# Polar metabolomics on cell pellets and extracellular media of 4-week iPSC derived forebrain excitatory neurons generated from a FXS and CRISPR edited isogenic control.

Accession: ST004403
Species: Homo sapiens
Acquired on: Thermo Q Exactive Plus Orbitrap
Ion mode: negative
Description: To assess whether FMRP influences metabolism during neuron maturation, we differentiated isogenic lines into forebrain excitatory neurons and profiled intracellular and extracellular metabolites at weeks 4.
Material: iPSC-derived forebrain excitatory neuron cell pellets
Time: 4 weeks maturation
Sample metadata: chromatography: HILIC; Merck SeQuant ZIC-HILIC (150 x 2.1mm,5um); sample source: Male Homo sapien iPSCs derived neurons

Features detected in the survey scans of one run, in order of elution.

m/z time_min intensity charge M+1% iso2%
225.985 10.42 1.9e5 - - -
321.131 10.42 1.7e5 1 13 -
338.067 10.44 4.3e5 1 9 4
88.987 10.51 4.3e5 - - -
138.970 10.51 4.0e5 - - -
236.023 10.51 3.4e5 1 7 3
165.040 10.51 2.3e5 - - -
131.035 10.54 4.4e5 - - -
80.964 10.63 3.8e5 - - -
246.062 10.63 1.4e5 1 5 -
633.128 10.66 4.4e5 - - -
306.067 10.66 1.9e5 2 29 -
145.051 10.71 8.3e5 1 7 -
131.035 10.71 5.4e5 - - -
98.023 10.71 4.9e5 - - -
134.035 10.71 4.7e5 - - -
136.051 10.71 4.5e5 - - -
175.062 10.71 3.0e5 - - -
93.008 10.71 2.1e5 - - -
149.046 10.71 1.9e5 - - -
146.035 10.71 1.7e5 - - -
216.089 10.71 1.4e5 - - -
667.065 10.71 4.8e5 1 39 50
247.057 10.73 8.4e5 1 9 -
261.073 10.73 4.3e5 1 12 -
709.115 10.73 3.8e5 1 25 14
229.046 10.76 3.1e5 1 10 6
131.035 10.76 2.6e5 - - -
98.955 10.78 2.2e5 - - -
80.964 10.80 3.9e5 - - -
91.039 10.80 2.9e5 - - -
194.936 10.80 2.9e5 - - -
174.937 10.80 2.0e5 - - -
194.927 10.80 1.4e5 - - -
216.919 10.83 1.4e5 - - -
482.962 10.83 4.5e5 - - -
74.023 10.85 4.8e5 - - -
191.010 10.85 1.7e5 - - -
83.024 10.88 8.7e5 - - -
85.028 10.88 5.1e5 - - -
98.023 10.88 4.7e5 - - -
131.035 10.88 3.6e5 - - -
129.018 10.90 9.6e5 1 6 -
294.994 10.90 3.4e5 - - -
112.011 10.90 1.5e5 - - -
131.035 10.97 6.6e5 - - -
130.040 10.97 5.0e5 - - -
171.067 10.97 4.8e5 - - -
157.051 10.97 4.6e5 - - -
172.062 10.97 2.2e5 - - -
146.071 10.97 2.0e5 - - -
177.077 10.97 1.8e5 - - -
191.010 10.97 1.6e5 - - -
191.012 10.97 1.5e5 - - -
82.028 11.00 3.6e5 - - -
372.971 11.00 1.5e5 1 18 -
80.964 11.02 3.8e5 - - -
175.024 11.05 2.7e5 - - -
314.906 11.07 1.8e5 - - -
191.026 11.07 1.5e5 - - -
131.035 11.09 3.9e5 - - -
143.107 11.09 3.8e5 - - -
336.888 11.09 1.5e5 - - -
74.023 11.14 4.6e5 - - -
216.928 11.17 4.5e5 - - -
80.964 11.17 3.6e5 - - -
133.051 11.17 3.6e5 - - -
119.024 11.17 1.8e5 - - -
202.073 11.17 1.7e5 - - -
238.910 11.17 1.4e5 - - -
174.946 11.19 4.4e5 - - -
131.035 11.24 4.0e5 - - -
136.051 11.24 4.0e5 - - -
234.914 11.31 1.4e5 - - -
101.023 11.34 5.3e5 - - -
131.035 11.34 2.7e5 - - -
237.091 11.39 1.7e5 - - -
252.924 11.43 2.0e5 - - -
422.088 11.46 1.8e5 1 17 -
74.992 11.48 1.3e5 - - -
131.081 11.51 3.3e5 - - -
121.028 11.60 4.2e5 - - -
158.943 11.63 1.7e5 - - -
404.132 11.63 1.4e5 1 18 -
83.024 11.65 1.0e6 - - -
131.035 11.65 4.9e5 - - -
101.023 11.68 5.1e5 1 5 -
143.107 11.68 4.0e5 - - -
80.964 11.68 3.7e5 - - -
118.950 11.68 1.4e5 - - -
133.065 11.68 1.4e5 - - -
74.992 11.70 1.4e5 - - -
131.035 11.75 1.6e5 - - -
386.034 11.75 1.4e5 1 15 -
234.872 11.80 1.6e5 - - -
238.870 11.82 1.8e5 - - -
240.871 11.85 2.4e5 - - -
237.871 11.85 1.7e5 - - -
83.024 11.92 9.8e5 - - -
131.035 11.92 3.5e5 - - -
